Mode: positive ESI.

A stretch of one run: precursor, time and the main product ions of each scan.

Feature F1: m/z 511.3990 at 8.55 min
83.0827  3%,
90.9766  3%,
109.1039  3%,
111.0784  3%,
127.0727  3%,
129.1273  3%,
133.0836  4%,
133.1027  3%,
141.0918  3%,
142.0786  3%,
167.1437  2%,
171.1154  3%,
172.1311  4%,
193.1140  3%,
197.0391  4%,
205.1414  4%,
218.1102  3%,
227.2050  3%,
237.1689  2%,
258.1244  3%,
320.1369  3%,
321.2091  3%,
324.2262  3%,
327.2024  3%,
367.3670  3%,
411.3185  3%,
429.3229  4%,
469.3752  3%,
473.1636  3%,
474.3503  3%,
475.2985  3%,
509.2416  4%,
509.3541  6%,
509.4259  3%,
509.5781  3%,
511.3941  100%

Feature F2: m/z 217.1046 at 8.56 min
119.0568  5%,
135.9442  2%,
141.0921  2%,
150.1380  2%,
164.1051  1%,
217.1041  100%

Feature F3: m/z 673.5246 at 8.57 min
115.0729  2%,
145.1122  3%,
150.1313  3%,
151.1094  3%,
154.0821  3%,
177.1107  2%,
192.1390  4%,
217.1112  3%,
235.0817  3%,
244.1707  2%,
245.2272  2%,
255.1469  3%,
279.0612  3%,
279.2297  2%,
282.2746  3%,
336.7523  3%,
350.2353  3%,
367.2656  2%,
392.3058  3%,
411.3690  4%,
412.3493  3%,
415.1771  2%,
418.2272  3%,
427.2901  2%,
429.2488  3%,
507.3554  2%,
582.3912  2%,
593.8937  2%,
647.4241  3%,
652.5759  5%,
670.4371  6%,
670.4788  8%,
671.3730  5%,
671.5062  14%,
671.9288  5%,
673.5197  100%

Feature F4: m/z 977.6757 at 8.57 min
109.0624  1%,
110.0978  1%,
135.0996  1%,
175.1347  1%,
225.1222  1%,
227.2002  2%,
228.2041  1%,
272.7001  1%,
307.1955  1%,
319.1703  1%,
321.1603  1%,
322.2522  1%,
377.3211  1%,
395.2343  1%,
527.3635  1%,
607.3925  1%,
647.3887  1%,
689.9000  1%,
777.4960  2%,
778.5030  1%,
783.4834  1%,
807.5217  1%,
836.0364  1%,
873.2646  1%,
889.5715  1%,
891.0906  1%,
896.5842  1%,
945.1463  1%,
957.3883  1%,
973.6521  2%,
973.7279  3%,
974.6022  3%,
974.6807  1%,
975.1226  1%,
975.6414  2%,
977.6740  100%

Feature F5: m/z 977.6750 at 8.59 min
177.1000  1%,
197.0822  1%,
211.1255  1%,
227.2009  4%,
228.2041  2%,
258.2153  1%,
294.1939  1%,
302.9440  1%,
303.1916  1%,
380.9375  1%,
393.2380  1%,
422.2430  1%,
434.3674  1%,
453.4014  1%,
493.2828  1%,
519.2795  1%,
551.2712  1%,
661.4966  1%,
663.4147  1%,
777.5104  3%,
898.0780  1%,
900.6889  1%,
909.2491  1%,
914.5741  1%,
961.6038  1%,
963.6555  1%,
970.6674  1%,
973.6481  2%,
973.7162  4%,
974.5951  1%,
974.6387  2%,
974.7285  2%,
975.1372  1%,
975.6500  3%,
976.1296  1%,
977.6739  100%

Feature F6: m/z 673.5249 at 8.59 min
81.0696  2%,
87.0414  2%,
117.0883  3%,
119.0774  3%,
123.1080  2%,
133.0871  2%,
167.1094  3%,
191.1141  3%,
221.0898  2%,
254.2014  3%,
259.8480  3%,
335.2160  3%,
344.3055  3%,
411.3381  2%,
411.3759  4%,
417.2404  3%,
419.2409  3%,
446.2901  3%,
484.4359  2%,
498.4149  2%,
549.3657  3%,
572.3856  3%,
589.3925  2%,
617.4104  3%,
653.5004  3%,
656.4863  2%,
659.4974  2%,
669.4252  2%,
669.9707  6%,
670.4752  4%,
670.5355  4%,
670.5901  3%,
671.4476  6%,
671.5054  17%,
673.5226  100%

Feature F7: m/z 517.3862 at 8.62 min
95.0911  4%,
134.1026  4%,
149.0903  6%,
158.9685  5%,
178.0428  5%,
179.1390  5%,
183.1017  6%,
190.9017  5%,
192.1382  11%,
233.1120  40%,
233.1766  5%,
233.2239  5%,
234.1166  10%,
235.1302  18%,
235.1760  5%,
244.1745  4%,
248.1286  5%,
251.1264  5%,
269.2077  5%,
273.0374  4%,
276.1612  5%,
287.1830  5%,
287.2332  4%,
291.0128  7%,
311.2860  4%,
321.1439  7%,
325.1501  5%,
366.3458  5%,
474.3715  11%,
476.4720  7%,
487.3563  8%,
503.2964  7%,
506.2442  7%,
515.3897  19%,
515.7993  6%,
517.3901  100%

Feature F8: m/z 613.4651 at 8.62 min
113.1309  2%,
115.0735  2%,
117.0936  4%,
135.0822  3%,
163.1114  3%,
171.1048  4%,
175.1530  4%,
206.1951  3%,
215.1398  3%,
219.0398  3%,
246.9155  3%,
253.2196  4%,
258.1506  5%,
315.2327  3%,
333.1585  3%,
351.9659  4%,
353.2318  3%,
409.2628  4%,
411.3645  4%,
422.3800  3%,
423.3623  15%,
424.3586  3%,
425.3622  3%,
469.3613  3%,
600.4418  3%,
609.4007  6%,
610.3867  6%,
610.4666  4%,
610.5369  3%,
611.3349  3%,
611.3721  3%,
611.4139  5%,
611.4373  5%,
611.5052  3%,
611.9180  7%,
613.4653  100%

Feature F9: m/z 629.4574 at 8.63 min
84.0875  16%,
115.1126  27%,
125.1365  18%,
135.0835  14%,
161.0969  16%,
167.0046  15%,
168.1124  14%,
175.1190  18%,
185.1318  26%,
192.1414  23%,
214.1482  33%,
243.1843  15%,
244.1354  17%,
265.1373  14%,
314.2139  14%,
314.2695  19%,
327.2526  14%,
328.2327  14%,
347.2798  14%,
371.2381  20%,
395.3908  17%,
411.3516  19%,
412.3638  32%,
441.2841  16%,
456.2005  18%,
487.3197  26%,
505.4234  20%,
548.3669  14%,
625.4527  21%,
626.4064  25%,
626.4576  23%,
626.4860  30%,
626.9180  29%,
627.2731  14%,
627.4769  100%

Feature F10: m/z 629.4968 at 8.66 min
81.0288  2%,
101.0646  1%,
123.0482  2%,
147.1021  2%,
158.1134  2%,
172.1125  2%,
173.1609  3%,
185.1322  4%,
189.1406  1%,
191.1765  1%,
192.1384  4%,
193.1451  2%,
214.1277  1%,
214.1561  3%,
242.2020  2%,
243.1723  2%,
263.2088  2%,
301.2166  2%,
311.2947  2%,
323.1518  2%,
330.8197  2%,
345.1761  2%,
351.1525  1%,
361.2177  3%,
411.3506  3%,
417.2639  2%,
424.4080  1%,
429.2699  3%,
438.4967  1%,
445.3756  2%,
572.4236  1%,
626.3755  2%,
626.4719  3%,
627.1927  2%,
627.4823  16%,
629.4976  100%

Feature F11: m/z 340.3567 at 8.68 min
146.9612  2%,
157.0998  3%,
163.1023  4%,
166.0660  2%,
167.0040  2%,
192.1379  2%,
193.1505  3%,
201.0712  2%,
207.1727  2%,
209.0804  2%,
257.2191  2%,
296.3286  2%,
338.3423  3%,
338.3797  2%,
340.3590  100%

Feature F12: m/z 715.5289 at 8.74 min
81.0708  3%,
113.1319  3%,
159.1138  3%,
171.1763  2%,
232.1339  3%,
235.1604  2%,
249.0706  3%,
283.2560  4%,
283.2884  3%,
297.2819  3%,
309.2799  3%,
323.0846  2%,
359.1857  2%,
382.2259  3%,
413.2657  3%,
427.2679  3%,
435.3929  3%,
435.9452  3%,
499.0542  3%,
501.7861  2%,
510.3906  3%,
510.8141  2%,
542.8613  3%,
578.1194  3%,
605.3718  2%,
652.4536  3%,
698.5430  3%,
700.5627  3%,
711.4929  2%,
712.0467  2%,
712.4503  3%,
712.5383  7%,
713.4695  17%,
713.5612  9%,
713.9788  4%,
715.5334  100%

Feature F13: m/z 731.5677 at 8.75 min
97.0924  3%,
123.0417  3%,
157.0891  3%,
157.1230  3%,
192.1372  4%,
195.1042  4%,
198.2316  3%,
199.1395  3%,
227.1991  4%,
247.1697  4%,
271.2589  3%,
285.1202  3%,
287.9423  3%,
292.1643  3%,
303.1990  3%,
309.2815  4%,
357.1903  3%,
359.2779  3%,
393.3180  4%,
397.1843  4%,
403.3456  3%,
407.1855  3%,
496.8377  3%,
500.9817  3%,
505.3404  5%,
523.4333  3%,
644.4789  3%,
653.4246  4%,
674.1330  3%,
692.6159  4%,
728.0084  3%,
728.5426  6%,
728.6688  5%,
729.4821  8%,
729.5560  19%,
731.5601  100%

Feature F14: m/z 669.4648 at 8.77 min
89.0455  5%,
95.0898  5%,
109.1010  4%,
135.0831  4%,
146.1103  5%,
171.1416  4%,
192.1373  9%,
199.1707  6%,
200.1828  5%,
246.1367  4%,
283.2654  6%,
309.2907  4%,
317.1444  4%,
328.2417  3%,
359.3369  3%,
363.3214  4%,
381.2887  4%,
397.2471  4%,
417.2258  8%,
429.3043  3%,
475.3635  5%,
494.3911  5%,
666.0060  4%,
666.3494  3%,
666.4356  14%,
666.4894  7%,
666.5502  15%,
666.9556  5%,
666.9868  5%,
667.4301  8%,
667.5066  18%,
667.9626  9%,
669.4618  100%

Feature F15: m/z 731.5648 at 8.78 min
107.0713  2%,
123.0799  2%,
183.1395  3%,
199.1019  2%,
199.1323  3%,
209.0798  3%,
214.1234  3%,
215.1480  2%,
225.1197  2%,
227.2001  50%,
228.2010  7%,
273.1635  2%,
279.2746  2%,
283.2592  2%,
301.1791  2%,
315.2482  2%,
316.1458  2%,
327.0684  2%,
352.2160  2%,
460.3429  2%,
475.2927  2%,
482.3938  2%,
536.3322  3%,
605.8716  2%,
645.4738  2%,
647.4646  2%,
652.4537  3%,
700.4651  2%,
703.4851  2%,
727.5231  2%,
727.5616  2%,
728.1031  2%,
728.4963  3%,
729.4174  3%,
729.5448  19%,
731.5656  100%

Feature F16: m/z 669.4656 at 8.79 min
82.0729  4%,
83.0849  5%,
94.0709  4%,
108.0885  7%,
155.0731  5%,
171.1353  12%,
192.1338  5%,
193.1174  6%,
194.1264  4%,
213.1654  4%,
234.2816  4%,
245.1403  7%,
255.2287  5%,
308.2693  5%,
311.2816  5%,
323.2596  5%,
333.2171  5%,
369.2330  5%,
386.2039  4%,
387.2370  6%,
414.2441  4%,
476.2865  5%,
494.3938  5%,
630.1052  6%,
648.6400  5%,
654.4740  4%,
662.0347  5%,
666.4573  15%,
666.5354  14%,
666.9907  10%,
667.2982  4%,
667.3730  6%,
667.4286  10%,
667.5123  13%,
669.4673  100%

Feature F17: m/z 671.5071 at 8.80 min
79.0680  2%,
97.1025  3%,
99.1168  2%,
116.0313  2%,
133.0842  4%,
153.9878  2%,
165.0717  2%,
177.1062  2%,
180.1783  2%,
193.1458  4%,
211.0953  3%,
214.1185  3%,
217.1080  3%,
301.2452  3%,
301.7308  3%,
309.2785  3%,
325.2720  3%,
342.3070  2%,
377.2460  2%,
385.2831  2%,
417.2289  3%,
483.2454  2%,
495.4042  2%,
523.3483  2%,
527.3832  4%,
534.3821  2%,
620.4905  2%,
644.9447  2%,
668.4506  5%,
668.5537  4%,
668.7941  3%,
668.9504  4%,
669.3242  2%,
669.4656  76%,
669.9668  48%,
671.5065  100%

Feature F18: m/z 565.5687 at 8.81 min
79.0544  4%,
174.1011  4%,
183.0974  5%,
195.0639  4%,
229.9049  4%,
233.1621  4%,
262.2723  4%,
281.2939  19%,
282.0264  4%,
282.2378  9%,
282.2761  100%,
283.2864  11%,
285.1983  9%,
288.2505  4%,
299.3046  12%,
309.2012  4%,
309.3243  24%,
310.3095  80%,
310.3463  11%,
311.3177  9%,
314.2441  4%,
327.3334  8%,
355.1031  4%,
355.7980  4%,
357.2615  5%,
365.1658  6%,
408.2208  4%,
509.3296  4%,
544.5023  4%,
562.4033  5%,
562.4617  5%,
563.3358  5%,
563.3810  12%,
563.4335  14%,
563.5750  6%,
565.5685  59%

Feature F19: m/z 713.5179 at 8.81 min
87.0461  1%,
133.0858  1%,
159.1377  1%,
166.0932  1%,
175.1350  1%,
187.0237  1%,
187.1502  1%,
224.1719  1%,
233.1745  1%,
265.1792  1%,
269.1344  1%,
279.2306  1%,
283.2659  2%,
291.1381  1%,
307.2645  1%,
308.2689  1%,
309.2799  1%,
351.2372  1%,
361.1921  1%,
407.3299  1%,
411.3598  1%,
421.3018  1%,
431.3381  1%,
513.3284  2%,
514.3396  1%,
528.3929  1%,
573.3383  1%,
695.4984  1%,
710.3550  1%,
710.5140  1%,
710.5641  1%,
711.4596  1%,
711.5285  2%,
711.7132  1%,
712.0048  1%,
713.5186  100%

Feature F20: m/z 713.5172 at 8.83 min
513.3389  1%,
710.4851  1%,
713.5177  100%

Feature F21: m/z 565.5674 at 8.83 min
85.1043  3%,
125.1378  4%,
137.1330  3%,
175.0146  5%,
187.0865  3%,
191.0074  3%,
192.1341  3%,
204.1476  5%,
209.0809  4%,
233.1748  4%,
237.1103  3%,
265.1910  4%,
280.2551  4%,
281.2661  6%,
281.2914  16%,
282.2795  89%,
283.2851  21%,
299.3041  18%,
300.3105  6%,
309.3267  10%,
310.3087  81%,
311.3130  19%,
327.3385  12%,
328.3418  10%,
409.3389  4%,
416.7651  3%,
461.2225  4%,
560.0825  3%,
561.3447  4%,
562.4170  14%,
562.5024  3%,
562.5628  4%,
563.3698  10%,
563.4631  7%,
563.5547  3%,
565.5690  100%

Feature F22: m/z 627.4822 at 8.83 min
105.9940  2%,
117.0882  4%,
149.0895  3%,
157.1027  3%,
159.1383  5%,
165.9390  3%,
186.1178  3%,
192.1371  3%,
193.1456  3%,
241.8306  2%,
245.9337  3%,
250.9068  3%,
267.8257  2%,
269.9483  3%,
280.1791  3%,
283.2074  3%,
293.1904  3%,
309.9540  3%,
331.9546  3%,
363.1720  4%,
411.3623  5%,
413.9840  2%,
438.7805  2%,
467.3423  2%,
494.4003  3%,
513.2601  3%,
596.9191  4%,
608.5591  3%,
619.4316  2%,
624.0328  39%,
624.4550  6%,
624.9221  6%,
625.0292  9%,
625.4360  18%,
625.9311  6%,
627.4808  100%

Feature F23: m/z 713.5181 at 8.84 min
513.3391  1%,
713.5178  100%

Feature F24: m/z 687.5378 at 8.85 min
99.0794  1%,
100.1153  1%,
111.1173  1%,
115.0750  1%,
173.1344  2%,
173.1559  1%,
190.8930  2%,
192.1375  4%,
202.8743  2%,
212.0985  1%,
217.1120  2%,
227.2000  21%,
228.1912  3%,
233.2229  2%,
239.1351  2%,
272.1771  1%,
360.7417  2%,
363.1571  1%,
383.3211  1%,
395.3126  1%,
401.2366  2%,
403.2393  2%,
404.2569  3%,
429.2783  2%,
445.2938  1%,
474.3552  2%,
597.0593  1%,
610.4106  2%,
621.4112  1%,
684.4471  2%,
684.4900  2%,
684.5406  2%,
685.3961  2%,
685.5234  26%,
685.8460  2%,
687.5370  100%

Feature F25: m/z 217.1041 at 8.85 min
115.0562  2%,
119.0482  2%,
133.9286  1%,
164.1122  2%,
174.0955  2%,
175.0939  1%,
217.1033  100%

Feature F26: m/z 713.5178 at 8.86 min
178.1131  1%,
283.2621  1%,
295.1074  1%,
513.3408  1%,
710.4658  1%,
710.9754  1%,
711.4435  1%,
711.5373  1%,
713.5181  100%

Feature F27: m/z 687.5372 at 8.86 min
101.0552  2%,
129.0878  2%,
141.0926  2%,
150.9968  2%,
152.1097  2%,
171.1099  2%,
171.1357  2%,
192.1362  3%,
193.1825  2%,
199.1486  2%,
214.1601  2%,
222.1440  2%,
227.1980  15%,
233.1715  2%,
243.1752  2%,
249.1102  2%,
291.2204  2%,
309.2753  3%,
320.2388  2%,
356.2893  2%,
378.2255  2%,
393.1735  2%,
400.2812  2%,
404.2550  3%,
429.2757  3%,
440.3984  2%,
441.2534  2%,
451.3773  2%,
626.9094  2%,
630.2635  2%,
652.1530  2%,
684.4442  4%,
685.4137  2%,
685.5198  32%,
685.5973  4%,
687.5351  100%

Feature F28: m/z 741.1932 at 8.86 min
147.0647  38%,
163.1109  13%,
223.0854  14%,
225.0427  27%,
245.2260  16%,
250.2466  28%,
262.2532  100%,
263.2566  43%,
267.0008  19%,
281.0474  45%,
282.0585  15%,
299.0578  75%,
300.0567  16%,
341.0091  21%,
344.9734  21%,
355.0712  23%,
359.0247  37%,
411.3692  15%,
429.0860  69%,
430.0830  14%,
503.1082  58%,
504.1183  17%,
544.5236  18%,
546.5172  15%,
562.5245  51%,
563.5212  27%,
685.9818  13%,
724.5674  46%,
725.5894  28%,
737.5030  36%,
737.5638  15%,
737.9852  35%,
738.5090  33%,
738.9897  17%,
739.4925  25%,
739.5472  25%

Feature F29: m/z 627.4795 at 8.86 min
85.0997  2%,
102.0983  3%,
115.0757  2%,
147.1190  3%,
162.9614  3%,
166.0022  3%,
175.1342  3%,
190.8957  3%,
192.1383  5%,
204.9924  2%,
205.1965  2%,
227.9226  4%,
228.9090  3%,
229.9391  3%,
246.9330  5%,
290.8254  3%,
351.9555  4%,
361.2032  2%,
396.9605  2%,
409.3237  2%,
411.3638  6%,
421.3734  3%,
505.2652  3%,
535.3545  2%,
540.9955  3%,
559.0393  2%,
613.4811  4%,
623.0322  4%,
624.0338  36%,
625.0328  7%,
625.3723  7%,
625.4355  15%,
625.7712  3%,
625.8467  2%,
625.9382  8%,
627.4839  100%

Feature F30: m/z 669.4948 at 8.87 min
112.1203  2%,
117.0877  2%,
125.0958  2%,
151.1078  1%,
184.0832  1%,
185.1175  1%,
192.1386  4%,
195.1546  1%,
228.8167  1%,
235.1320  1%,
241.2514  4%,
245.1414  1%,
268.9286  2%,
273.1920  1%,
299.2917  1%,
300.2852  1%,
307.2631  1%,
321.2518  1%,
325.2444  1%,
331.2068  1%,
420.2463  1%,
538.9914  1%,
545.3763  1%,
562.3538  1%,
604.1874  2%,
634.6381  1%,
665.4319  1%,
665.9320  1%,
666.4402  5%,
666.5176  1%,
666.5511  2%,
666.6888  1%,
667.0434  1%,
667.4308  4%,
667.5137  2%,
669.4907  100%

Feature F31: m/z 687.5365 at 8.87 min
81.0731  2%,
115.1142  2%,
117.0882  2%,
151.1327  2%,
155.1500  2%,
159.1082  2%,
163.1468  2%,
171.1347  2%,
192.1366  5%,
215.1158  2%,
227.2022  4%,
235.1783  2%,
269.1321  2%,
307.2625  3%,
309.2785  3%,
310.2763  2%,
311.2926  2%,
324.2560  2%,
370.2686  2%,
403.2477  3%,
405.2205  2%,
459.3809  2%,
577.3809  2%,
590.9263  2%,
627.3991  2%,
628.7625  2%,
629.4153  2%,
636.4488  2%,
683.5553  2%,
684.4826  7%,
684.9694  2%,
685.3975  2%,
685.4630  7%,
685.5208  30%,
685.9501  2%,
687.5378  100%

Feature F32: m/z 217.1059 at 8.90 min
119.0490  9%,
133.9270  1%,
134.0721  1%,
162.0710  1%,
164.1049  2%,
165.1079  1%,
184.1060  1%,
217.1038  100%

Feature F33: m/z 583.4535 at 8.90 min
111.0771  4%,
125.1370  3%,
154.1234  3%,
178.1286  4%,
204.9958  3%,
233.1722  3%,
243.1236  3%,
253.2883  3%,
262.9214  4%,
267.9323  5%,
282.2738  3%,
283.2768  4%,
284.2344  4%,
292.3010  4%,
307.2322  3%,
309.3222  3%,
317.1270  5%,
343.2183  3%,
352.9532  5%,
373.2517  5%,
392.8790  3%,
393.9827  8%,
395.3710  3%,
399.3685  4%,
411.3654  3%,
467.3085  5%,
472.3463  3%,
482.3918  3%,
488.3271  3%,
558.0257  5%,
580.3644  6%,
580.4161  5%,
580.5996  3%,
581.2856  3%,
581.3608  5%,
583.4515  100%

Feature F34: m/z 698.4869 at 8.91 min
123.0404  7%,
171.1002  7%,
173.1523  15%,
175.1425  11%,
191.1243  8%,
197.1105  8%,
214.1544  9%,
221.1327  7%,
261.1512  10%,
277.2206  9%,
282.2781  10%,
287.1289  9%,
292.2030  8%,
299.2989  10%,
307.2616  15%,
308.2953  10%,
311.2950  11%,
323.2530  10%,
350.2145  9%,
401.2159  7%,
417.2255  19%,
417.2834  10%,
443.3058  8%,
445.3036  9%,
446.2929  8%,
447.2965  9%,
503.3152  7%,
672.7934  7%,
694.5416  12%,
695.4638  26%,
695.5530  14%,
696.5080  16%,
698.4877  100%

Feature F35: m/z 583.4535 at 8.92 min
89.0602  4%,
133.1001  3%,
140.0890  4%,
175.1279  4%,
212.9014  3%,
223.0927  4%,
231.0631  4%,
237.1836  3%,
259.2080  3%,
285.1958  3%,
291.2138  4%,
299.2563  4%,
301.0828  3%,
307.1130  4%,
310.3407  3%,
315.2979  4%,
341.3173  3%,
369.3721  4%,
393.3789  4%,
411.3737  4%,
414.4430  4%,
419.2559  4%,
431.2914  3%,
435.3193  5%,
476.0010  4%,
481.4013  5%,
486.3182  4%,
535.5721  5%,
539.4348  5%,
543.3453  3%,
558.0124  3%,
580.3978  5%,
580.8953  3%,
581.4153  9%,
581.9019  5%,
583.4546  100%

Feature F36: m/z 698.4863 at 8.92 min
123.1122  6%,
135.1153  6%,
214.1582  7%,
227.1245  10%,
253.2975  6%,
255.1238  8%,
279.2232  7%,
282.2838  6%,
307.2614  19%,
309.2751  9%,
310.2996  6%,
323.2536  11%,
335.1834  7%,
361.2340  6%,
367.1341  8%,
373.2585  7%,
387.2321  12%,
390.9494  7%,
396.2735  6%,
397.2985  7%,
413.2874  6%,
417.2807  18%,
438.2412  7%,
475.3216  6%,
529.3625  8%,
625.3469  9%,
695.4543  7%,
695.5054  9%,
695.5427  6%,
696.0035  9%,
696.4581  14%,
696.5901  6%,
698.4882  100%

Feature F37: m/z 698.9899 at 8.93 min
115.0784  6%,
171.1039  6%,
177.1125  6%,
192.1337  7%,
224.1721  6%,
264.1225  6%,
264.2469  6%,
272.1945  8%,
307.2653  14%,
308.2664  7%,
310.2779  7%,
367.1141  9%,
371.2127  6%,
417.2840  8%,
445.3109  8%,
476.4873  6%,
491.3667  7%,
503.3191  7%,
560.4919  6%,
587.7980  9%,
611.4189  6%,
680.5405  6%,
695.4731  6%,
695.5090  6%,
695.5554  18%,
695.9727  7%,
696.4515  8%,
697.0180  6%,
697.4624  26%,
698.9878  100%

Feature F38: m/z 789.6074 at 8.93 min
87.0381  2%,
99.0869  3%,
102.0953  3%,
115.0721  3%,
117.0875  3%,
134.1008  3%,
158.0721  3%,
175.1508  2%,
206.9904  2%,
225.1843  2%,
227.2081  3%,
264.1887  3%,
289.0714  2%,
307.2745  2%,
309.2776  9%,
323.2579  5%,
467.8181  3%,
587.8748  2%,
617.4222  3%,
623.4576  6%,
632.5220  3%,
649.3676  2%,
674.4294  2%,
698.9808  2%,
702.9797  3%,
726.0217  3%,
736.4981  2%,
736.9990  2%,
785.5822  5%,
785.6606  3%,
786.5834  7%,
787.5150  4%,
787.5870  10%,
787.6270  8%,
788.0217  3%,
789.6055  100%

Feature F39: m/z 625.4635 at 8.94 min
212.9142  1%,
225.9291  1%,
227.9242  1%,
228.9112  2%,
229.9255  1%,
243.9400  1%,
245.9377  2%,
246.9198  2%,
247.9317  2%,
269.9358  1%,
287.9463  2%,
289.9439  1%,
290.9269  1%,
311.9456  1%,
331.9527  2%,
351.9571  1%,
393.9684  2%,
413.9752  2%,
415.9694  2%,
455.9848  1%,
475.9916  2%,
477.9889  3%,
540.0059  6%,
541.0087  2%,
558.0146  3%,
622.0279  100%,
623.0314  23%,
625.4645  10%

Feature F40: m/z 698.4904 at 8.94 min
107.0838  7%,
123.0388  4%,
205.0819  5%,
206.1432  4%,
275.1661  5%,
305.8746  4%,
309.2815  5%,
326.3082  4%,
352.2242  4%,
374.2518  6%,
385.1940  4%,
391.9764  4%,
403.7614  5%,
417.2842  7%,
421.3381  7%,
447.2864  5%,
506.3934  4%,
581.7983  5%,
660.4826  5%,
675.4423  4%,
681.5303  5%,
688.3526  5%,
694.9738  4%,
695.4539  9%,
695.5389  8%,
695.5677  7%,
695.9811  8%,
696.4794  5%,
696.5486  8%,
698.4838  100%
